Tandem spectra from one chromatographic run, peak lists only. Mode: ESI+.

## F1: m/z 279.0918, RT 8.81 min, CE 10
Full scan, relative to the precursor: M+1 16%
mz <- c(69.0699, 102.8845, 133.0207, 141.0684, 156.8886, 173.0490, 183.0337, 201.0447, 201.0523, 208.1709, 219.1699, 223.1250, 279.0900)
intensity <- c(20, 12, 28, 19, 16, 16, 16, 56, 50, 12, 21, 37, 100)

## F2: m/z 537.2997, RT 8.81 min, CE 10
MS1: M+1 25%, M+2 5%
mz <- c(70.8804, 82.9868, 86.9756, 130.9219, 190.9733, 209.8770, 231.2261, 235.9356, 248.8899, 264.9668, 339.3026, 411.8280, 430.2262, 445.1743, 511.1634, 537.2962)
intensity <- c(17, 14, 15, 15, 14, 15, 14, 29, 14, 14, 16, 22, 16, 14, 20, 100)

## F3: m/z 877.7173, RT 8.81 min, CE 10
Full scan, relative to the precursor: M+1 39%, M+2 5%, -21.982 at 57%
mz <- c(101.0595, 127.9149, 133.0907, 167.0341, 175.0447, 204.1394, 238.8263, 329.0257, 336.9115, 347.3361, 556.3405, 570.8986, 575.4952, 747.8973, 756.8439, 758.7713, 789.8276, 797.2704, 834.9208, 877.7142)
intensity <- c(6, 5, 15, 6, 7, 6, 5, 5, 5, 6, 5, 6, 13, 6, 5, 7, 8, 6, 6, 100)

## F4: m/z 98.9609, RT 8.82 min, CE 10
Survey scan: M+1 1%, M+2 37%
mz <- c(53.0058, 67.7459, 68.4664, 89.5592)
intensity <- c(93, 93, 100, 100)

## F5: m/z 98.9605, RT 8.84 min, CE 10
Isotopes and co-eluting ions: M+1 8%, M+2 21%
mz <- c(78.9092)
intensity <- c(100)

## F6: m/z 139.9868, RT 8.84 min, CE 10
mz <- c(55.4096, 68.7905, 90.2579, 109.2272, 114.7952, 115.5884)
intensity <- c(100, 93, 93, 93, 93, 100)

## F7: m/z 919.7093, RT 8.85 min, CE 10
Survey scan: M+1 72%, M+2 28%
mz <- c(95.8576, 103.9286, 122.0914, 130.1205, 185.8915, 201.9259, 329.8567, 388.3316, 481.5647, 504.1105, 505.5603, 566.0033, 606.5521, 637.6409, 648.5369, 648.9041, 653.4448, 660.4692, 729.2660, 893.7024, 909.2529, 919.7034)
intensity <- c(3, 3, 3, 3, 3, 3, 3, 4, 3, 3, 4, 5, 3, 3, 6, 5, 3, 9, 3, 22, 3, 100)

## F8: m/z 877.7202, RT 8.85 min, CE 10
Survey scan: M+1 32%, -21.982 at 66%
mz <- c(100.0525, 184.1496, 199.9742, 229.9933, 444.8424, 463.8652, 510.9571, 561.7117, 578.4032, 585.8558, 591.5602, 597.4705, 653.2510, 677.8798, 679.2465, 820.7168, 839.3595, 877.7142, 877.7320)
intensity <- c(14, 32, 14, 14, 16, 24, 15, 14, 46, 15, 52, 29, 14, 41, 16, 40, 50, 100, 86)

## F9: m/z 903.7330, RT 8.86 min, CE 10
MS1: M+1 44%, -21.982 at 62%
mz <- c(54.9437, 81.0684, 133.8619, 184.7996, 258.1349, 344.0772, 379.3802, 446.1132, 464.0450, 479.0826, 527.6703, 536.6786, 621.4645, 622.4929, 702.0608, 712.4265, 851.0925, 903.7305)
intensity <- c(5, 10, 5, 5, 5, 5, 5, 9, 6, 7, 10, 5, 9, 7, 5, 9, 5, 100)

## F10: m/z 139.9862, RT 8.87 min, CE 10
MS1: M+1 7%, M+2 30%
mz <- c(61.9657, 76.4896, 78.1384, 93.8823, 94.6377, 99.7696, 113.5505, 120.0379)
intensity <- c(93, 93, 93, 93, 93, 93, 100, 93)

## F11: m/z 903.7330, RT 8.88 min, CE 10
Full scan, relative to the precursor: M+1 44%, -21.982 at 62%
mz <- c(85.1166, 95.0197, 117.8887, 264.3251, 291.2393, 317.3400, 368.0288, 488.8483, 513.0406, 521.6990, 544.9684, 575.5047, 603.7608, 623.4974, 636.1037, 658.6578, 712.4207, 805.8705, 874.8386, 881.8596, 903.7294, 903.7460)
intensity <- c(9, 7, 8, 7, 8, 7, 7, 8, 8, 8, 8, 9, 12, 11, 8, 10, 16, 8, 8, 8, 100, 70)

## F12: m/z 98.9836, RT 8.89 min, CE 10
mz <- c(52.1178, 66.3860, 67.4922, 77.2501, 78.1036, 81.8982, 83.1784)
intensity <- c(78, 100, 83, 83, 98, 83, 83)

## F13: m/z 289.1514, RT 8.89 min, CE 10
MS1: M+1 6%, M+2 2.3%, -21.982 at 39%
mz <- c(69.9208, 71.8997, 78.0428, 89.8756, 113.1504, 136.0355, 179.0841, 184.0717, 215.8116, 231.0867, 249.1843, 251.0458)
intensity <- c(46, 53, 44, 53, 66, 100, 59, 75, 50, 50, 78, 69)

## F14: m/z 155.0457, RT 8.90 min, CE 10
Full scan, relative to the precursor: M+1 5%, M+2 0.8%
mz <- c(67.0684, 73.8034, 79.5648, 83.4723, 92.2044, 95.5860, 101.6656, 134.2025)
intensity <- c(100, 79, 47, 47, 53, 50, 47, 50)

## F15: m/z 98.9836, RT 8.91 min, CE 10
mz <- c(62.4541, 69.5065, 71.4179)
intensity <- c(79, 100, 84)

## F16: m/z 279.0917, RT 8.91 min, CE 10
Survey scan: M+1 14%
mz <- c(127.0529, 173.0468, 173.0525, 183.0642, 184.0740, 201.0426, 202.0439, 223.8531, 279.0883)
intensity <- c(9, 9, 10, 11, 9, 38, 16, 9, 100)

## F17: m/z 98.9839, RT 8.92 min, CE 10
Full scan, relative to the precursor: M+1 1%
mz <- c(50.2229, 53.3676, 53.9934, 55.7181, 57.8473, 70.4167, 83.0625)
intensity <- c(100, 82, 88, 88, 88, 88, 82)

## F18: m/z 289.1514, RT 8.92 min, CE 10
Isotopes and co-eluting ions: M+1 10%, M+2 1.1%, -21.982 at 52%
mz <- c(77.9088, 89.9580, 108.9234, 143.8569, 175.8929, 209.8762, 284.0905)
intensity <- c(57, 69, 58, 100, 54, 92, 58)

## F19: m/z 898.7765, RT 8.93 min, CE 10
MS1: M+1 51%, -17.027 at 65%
mz <- c(132.9073, 184.8440, 364.7234, 420.4623, 430.3781, 525.4579, 541.9359, 548.8059, 599.5004, 600.4973, 600.5364, 601.5106, 602.5123, 603.5093, 604.2574, 605.6974, 621.1987, 758.5671, 865.7649, 882.7418, 883.8023, 898.7753)
intensity <- c(8, 6, 6, 8, 20, 6, 6, 6, 16, 7, 15, 11, 7, 19, 7, 18, 9, 9, 9, 8, 7, 100)

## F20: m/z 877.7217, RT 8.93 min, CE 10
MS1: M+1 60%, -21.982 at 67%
mz <- c(235.2375, 266.2666, 337.2097, 390.0663, 432.3707, 470.3455, 511.8323, 526.2222, 585.2667, 604.7206, 634.0262, 661.7679, 684.7480, 720.5809, 725.6116, 757.1506, 758.5545, 877.7174)
intensity <- c(21, 27, 9, 8, 8, 9, 9, 9, 9, 8, 13, 9, 9, 17, 8, 8, 12, 100)

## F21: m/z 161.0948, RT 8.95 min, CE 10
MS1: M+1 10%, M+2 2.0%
mz <- c(60.9148, 107.0472, 107.0846, 133.0587)
intensity <- c(41, 62, 46, 100)

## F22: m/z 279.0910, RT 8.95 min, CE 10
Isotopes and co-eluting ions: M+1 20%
mz <- c(122.1554, 123.1150, 128.0608, 149.9060, 159.9677, 162.9928, 172.8609, 173.0524, 184.0305, 201.0394, 201.0456, 202.0475, 241.0675, 265.2175, 265.2479, 279.0894)
intensity <- c(10, 11, 16, 11, 11, 10, 13, 32, 16, 34, 58, 19, 69, 21, 21, 100)

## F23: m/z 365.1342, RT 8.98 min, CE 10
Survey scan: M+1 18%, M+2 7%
mz <- c(51.9748, 153.0770, 173.2020, 189.8169, 200.8713, 257.2888, 320.9623, 327.9222, 363.4030, 365.1349)
intensity <- c(25, 25, 23, 23, 43, 25, 25, 33, 25, 100)

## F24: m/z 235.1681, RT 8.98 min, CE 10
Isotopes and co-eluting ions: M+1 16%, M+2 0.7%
mz <- c(106.0945, 115.0951, 165.0710, 235.1651)
intensity <- c(13, 20, 32, 100)

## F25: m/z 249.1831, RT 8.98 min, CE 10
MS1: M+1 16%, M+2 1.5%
mz <- c(83.0365, 106.0787, 133.1028, 145.0993, 146.0785, 146.1049, 160.1255, 161.0664, 161.0941, 161.0998, 221.8049, 249.1864)
intensity <- c(37, 35, 74, 100, 37, 37, 44, 37, 40, 81, 33, 72)

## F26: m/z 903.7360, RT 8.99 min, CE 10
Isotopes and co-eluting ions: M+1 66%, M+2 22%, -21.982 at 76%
mz <- c(136.9175, 173.0668, 179.1482, 253.9631, 324.7957, 492.8185, 508.8593, 618.5424, 835.2623, 860.1199, 900.3186, 903.7322)
intensity <- c(21, 19, 21, 19, 19, 24, 43, 21, 21, 24, 33, 100)

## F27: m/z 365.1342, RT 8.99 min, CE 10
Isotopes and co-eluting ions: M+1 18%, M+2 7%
mz <- c(77.0834, 119.9580, 247.0934, 296.8280, 308.1534, 365.1291)
intensity <- c(23, 25, 43, 32, 52, 100)

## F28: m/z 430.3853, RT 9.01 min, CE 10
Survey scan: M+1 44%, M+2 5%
mz <- c(72.0084, 77.9532, 108.1180, 139.1086, 221.9242, 249.9841, 253.8963, 257.0826, 281.8034, 286.2776, 311.2942, 311.3691, 312.2953, 313.3002, 347.4044, 360.1442, 378.3167, 430.3879)
intensity <- c(7, 7, 8, 20, 10, 20, 8, 9, 19, 8, 100, 11, 58, 11, 8, 12, 21, 92)

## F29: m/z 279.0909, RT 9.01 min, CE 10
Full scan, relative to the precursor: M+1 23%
mz <- c(69.9277, 83.9051, 174.9652, 177.1599, 201.0449, 221.2747, 236.2767, 239.0442, 279.0878)
intensity <- c(11, 9, 8, 9, 100, 9, 9, 15, 84)

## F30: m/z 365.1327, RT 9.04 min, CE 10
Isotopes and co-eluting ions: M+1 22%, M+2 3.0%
mz <- c(98.9320, 214.1581, 222.9440, 223.8633, 296.0189, 306.8214, 312.9373, 321.1790, 334.8293)
intensity <- c(33, 42, 33, 33, 67, 36, 31, 100, 31)

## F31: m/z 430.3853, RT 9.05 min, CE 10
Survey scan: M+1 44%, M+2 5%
mz <- c(85.1030, 96.9823, 241.8590, 254.0193, 297.2101, 311.2910, 340.7950, 389.0397, 396.4482, 430.3793)
intensity <- c(18, 17, 14, 16, 21, 100, 27, 17, 15, 40)

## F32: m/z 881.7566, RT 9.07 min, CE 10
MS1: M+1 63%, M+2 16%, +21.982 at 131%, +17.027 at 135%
mz <- c(180.8116, 221.0767, 235.9249, 466.1997, 466.7874, 475.3830, 477.0753, 496.4207, 544.3790, 560.3126, 599.4941, 602.5239, 602.5320, 605.3105, 634.5668, 757.9608, 794.0650, 855.7670, 862.0532, 864.7504, 881.7534, 881.7672)
intensity <- c(12, 12, 12, 12, 37, 27, 13, 12, 13, 25, 17, 12, 25, 16, 12, 16, 16, 29, 36, 27, 100, 35)

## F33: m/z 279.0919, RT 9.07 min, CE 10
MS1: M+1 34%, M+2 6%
mz <- c(59.9750, 62.9754, 64.0676, 97.9899, 115.9633, 117.0363, 149.9064, 154.0695, 157.8905, 170.8719, 171.8669, 173.0057, 173.0528, 201.0336, 201.0439, 201.0511, 227.1781, 230.2374, 242.8917)
intensity <- c(12, 12, 13, 22, 18, 12, 16, 20, 38, 21, 16, 12, 36, 14, 100, 23, 35, 11, 11)

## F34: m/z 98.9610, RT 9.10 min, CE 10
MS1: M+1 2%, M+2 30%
mz <- c(61.6434, 66.6095)
intensity <- c(100, 93)

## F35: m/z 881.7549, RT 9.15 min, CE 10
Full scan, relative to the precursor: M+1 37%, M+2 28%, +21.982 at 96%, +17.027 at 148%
mz <- c(55.9086, 67.9203, 91.0206, 129.8964, 137.9075, 145.1049, 193.1938, 247.2467, 278.0774, 317.2513, 372.2847, 411.3377, 480.9720, 523.1846, 525.4679, 559.8807, 561.4849, 601.5253, 713.5717, 719.9315, 877.7324, 881.7455)
intensity <- c(8, 8, 8, 9, 8, 8, 9, 13, 8, 10, 10, 12, 8, 12, 13, 13, 18, 13, 12, 9, 19, 100)

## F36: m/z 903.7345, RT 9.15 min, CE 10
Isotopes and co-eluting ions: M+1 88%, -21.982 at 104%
mz <- c(151.1506, 240.1694, 267.7065, 346.0266, 357.8287, 381.4101, 509.1567, 525.3464, 620.6500, 624.4867, 696.0804, 736.3774, 746.9369, 790.3329, 829.1483, 856.6651, 856.8699, 903.7295, 903.7462)
intensity <- c(16, 6, 6, 6, 7, 8, 6, 12, 15, 8, 38, 8, 6, 6, 10, 6, 7, 100, 54)

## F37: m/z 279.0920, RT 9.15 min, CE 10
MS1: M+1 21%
mz <- c(76.8860, 128.0633, 142.1230, 193.1888, 201.0459, 202.0483, 261.2275, 279.0898)
intensity <- c(32, 100, 57, 34, 55, 91, 36, 70)

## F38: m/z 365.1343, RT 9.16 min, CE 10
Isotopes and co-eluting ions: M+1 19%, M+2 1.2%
mz <- c(146.8250, 146.8752, 149.0861, 168.0569, 172.0881, 365.1359)
intensity <- c(100, 4, 4, 4, 6, 52)

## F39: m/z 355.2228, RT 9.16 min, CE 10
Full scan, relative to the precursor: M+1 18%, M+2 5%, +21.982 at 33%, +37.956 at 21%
mz <- c(74.9872, 93.8973, 95.0699, 224.8295)
intensity <- c(91, 94, 100, 88)

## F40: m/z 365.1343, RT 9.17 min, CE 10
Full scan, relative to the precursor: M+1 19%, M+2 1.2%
mz <- c(68.0639, 74.9268, 98.8815, 102.1368, 187.9655, 284.2934, 299.9951, 301.7541, 314.2570, 343.8049, 365.1337)
intensity <- c(4, 3, 3, 3, 3, 5, 4, 4, 5, 3, 100)

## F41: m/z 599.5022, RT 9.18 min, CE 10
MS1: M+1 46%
mz <- c(107.1423, 130.1257, 149.1316, 153.0886, 209.8395, 269.1882, 270.2740, 276.2152, 338.2813, 392.8726, 414.7816, 426.0555, 480.9465, 490.0395, 527.4775, 529.2586, 534.2429, 599.5029)
intensity <- c(5, 5, 10, 5, 12, 5, 5, 7, 13, 9, 5, 5, 5, 6, 38, 8, 11, 100)

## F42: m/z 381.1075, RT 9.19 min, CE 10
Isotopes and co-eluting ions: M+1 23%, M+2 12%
mz <- c(102.0838, 114.8783, 181.0520, 188.1873, 212.8410, 332.2465, 381.1089)
intensity <- c(19, 20, 20, 19, 42, 58, 100)

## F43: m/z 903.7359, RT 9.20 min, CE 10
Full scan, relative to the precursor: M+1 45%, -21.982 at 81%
mz <- c(70.0671, 87.0447, 227.2549, 512.1740, 600.5023, 602.5104, 623.5087, 628.8855, 653.5456, 744.7047, 869.5902, 871.3000, 881.9283, 890.8893, 898.7403, 903.7350)
intensity <- c(5, 5, 5, 4, 7, 8, 4, 6, 5, 4, 6, 6, 5, 4, 4, 100)

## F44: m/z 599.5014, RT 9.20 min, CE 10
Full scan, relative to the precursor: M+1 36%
mz <- c(95.1151, 110.9669, 145.1024, 182.1240, 284.1034, 300.0710, 304.9706, 311.2988, 341.0608, 396.2160, 438.6875, 446.0695, 447.8673, 475.8264, 478.5585, 529.1833, 557.8488, 563.3871, 599.4993)
intensity <- c(10, 10, 14, 9, 15, 9, 13, 32, 10, 13, 30, 10, 13, 26, 11, 10, 22, 11, 100)

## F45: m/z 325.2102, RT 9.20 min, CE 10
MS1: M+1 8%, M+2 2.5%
mz <- c(87.0797, 137.0947, 156.8510, 193.1338, 217.8798, 263.1417, 295.1960, 325.2059)
intensity <- c(41, 53, 50, 71, 47, 44, 74, 100)

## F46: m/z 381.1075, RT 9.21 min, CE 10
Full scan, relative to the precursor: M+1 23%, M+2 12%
mz <- c(63.9676, 100.8928, 115.9034, 117.9284, 179.0322, 181.8616, 187.9863, 195.2160, 321.8460, 348.3108, 362.1484, 381.1077)
intensity <- c(75, 70, 70, 70, 85, 70, 80, 70, 100, 70, 95, 95)

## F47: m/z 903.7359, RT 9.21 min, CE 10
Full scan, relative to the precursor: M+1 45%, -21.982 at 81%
mz <- c(374.9647, 429.3164, 443.7109, 465.8527, 490.3070, 536.8508, 622.4825, 622.4968, 624.5054, 624.5397, 628.6268, 662.7986, 670.0157, 698.3215, 701.3020, 809.6398, 834.9224, 899.7756, 903.7330)
intensity <- c(7, 7, 8, 33, 8, 8, 12, 13, 10, 12, 8, 9, 8, 8, 8, 7, 21, 12, 100)

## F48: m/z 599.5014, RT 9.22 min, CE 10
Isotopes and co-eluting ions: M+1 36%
mz <- c(54.9469, 109.1006, 129.9066, 132.9580, 151.1113, 315.1040, 354.3326, 396.3985, 469.1501, 491.1227, 543.4813, 587.8965, 599.4984)
intensity <- c(11, 40, 11, 10, 21, 10, 11, 16, 39, 10, 24, 13, 100)

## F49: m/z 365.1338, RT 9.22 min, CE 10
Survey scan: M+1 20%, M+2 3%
mz <- c(95.0848, 293.1326, 303.2822, 320.2851, 321.2105, 355.7012, 365.1364)
intensity <- c(9, 7, 8, 13, 12, 10, 100)

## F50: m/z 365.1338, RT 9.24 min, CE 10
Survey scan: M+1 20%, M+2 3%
mz <- c(73.0355, 173.1348, 182.8915, 192.2048, 253.8695, 286.0844, 298.0829, 321.9157, 322.3746, 365.1378)
intensity <- c(3, 2, 4, 3, 3, 3, 3, 2, 8, 100)

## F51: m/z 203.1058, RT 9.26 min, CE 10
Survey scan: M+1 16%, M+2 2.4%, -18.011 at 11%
mz <- c(50.0383, 88.9853, 117.0723, 119.0847, 124.9650, 128.0586, 129.0708, 133.0613, 139.9058, 141.0715, 144.0588, 146.0703, 155.0212, 161.0957, 165.0657, 176.0759, 185.0942, 188.0854, 189.0817, 203.1067)
intensity <- c(33, 67, 100, 61, 61, 35, 50, 76, 35, 93, 59, 46, 30, 100, 59, 33, 39, 70, 65, 46)

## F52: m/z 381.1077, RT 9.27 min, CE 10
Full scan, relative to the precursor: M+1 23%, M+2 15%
mz <- c(56.0231, 117.9593, 120.9232, 138.9420, 262.3095, 262.3307, 268.1893, 309.7598)
intensity <- c(64, 89, 100, 64, 68, 68, 64, 68)

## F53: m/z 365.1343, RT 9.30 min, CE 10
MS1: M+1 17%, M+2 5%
mz <- c(66.9551, 81.9273, 170.9548, 210.9724, 325.1484, 327.0729, 365.1363)
intensity <- c(30, 30, 30, 30, 37, 100, 54)

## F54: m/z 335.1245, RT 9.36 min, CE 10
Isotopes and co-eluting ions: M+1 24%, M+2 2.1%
mz <- c(106.1174, 109.9886, 137.9751, 152.0007, 207.8856, 291.1360, 335.1239)
intensity <- c(3, 3, 3, 3, 7, 4, 100)

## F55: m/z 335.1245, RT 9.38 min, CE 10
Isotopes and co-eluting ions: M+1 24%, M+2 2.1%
mz <- c(76.0890, 102.0662, 125.0335, 258.1302, 335.1234)
intensity <- c(2, 2, 2, 7, 100)

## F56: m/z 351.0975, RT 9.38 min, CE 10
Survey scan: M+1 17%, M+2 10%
mz <- c(78.0945, 168.9391, 178.8379, 259.8448, 272.8874)
intensity <- c(18, 19, 19, 18, 100)

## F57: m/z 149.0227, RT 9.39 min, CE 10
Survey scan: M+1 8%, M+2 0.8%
mz <- c(67.0535, 121.0268, 149.0196, 149.0255)
intensity <- c(25, 38, 18, 100)

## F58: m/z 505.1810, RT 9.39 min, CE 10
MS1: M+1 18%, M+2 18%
mz <- c(124.9056, 134.1577, 153.8863, 163.1642, 186.9958, 244.1259, 313.7846, 375.4452, 437.9846, 505.1759)
intensity <- c(12, 9, 10, 10, 13, 17, 9, 12, 13, 100)

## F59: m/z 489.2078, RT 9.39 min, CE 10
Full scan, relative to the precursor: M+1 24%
mz <- c(54.9827, 92.8688, 110.9050, 138.1227, 186.8882, 225.1114, 236.9795, 261.0403, 282.2744, 294.0233, 347.1893, 363.8198, 374.6749, 388.6656, 390.9041, 395.2027, 421.1609, 489.2062)
intensity <- c(5, 5, 5, 5, 6, 7, 5, 7, 5, 6, 17, 6, 11, 11, 5, 7, 5, 100)

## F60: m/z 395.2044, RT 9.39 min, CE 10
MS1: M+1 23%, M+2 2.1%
mz <- c(68.9502, 81.0718, 83.0846, 139.0494, 165.0920, 217.0530, 225.1080, 235.0639, 261.0440, 272.0325, 279.9763, 288.7062, 379.1425)
intensity <- c(36, 49, 90, 38, 51, 69, 67, 100, 85, 44, 38, 36, 41)

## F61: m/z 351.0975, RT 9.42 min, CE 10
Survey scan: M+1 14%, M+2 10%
mz <- c(80.8715, 125.8509, 306.1434, 310.1802, 347.6502, 351.0978)
intensity <- c(56, 60, 64, 88, 76, 100)

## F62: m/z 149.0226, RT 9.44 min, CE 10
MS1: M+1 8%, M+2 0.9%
mz <- c(139.2835)
intensity <- c(100)

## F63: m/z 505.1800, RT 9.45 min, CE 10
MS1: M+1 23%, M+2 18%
mz <- c(125.9613, 125.9784, 200.9987, 311.0263, 364.8867, 405.0846, 427.8396, 446.9373, 502.8484)
intensity <- c(60, 72, 100, 56, 60, 56, 60, 60, 60)

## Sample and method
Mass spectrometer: Waters SYNAPT G2-S
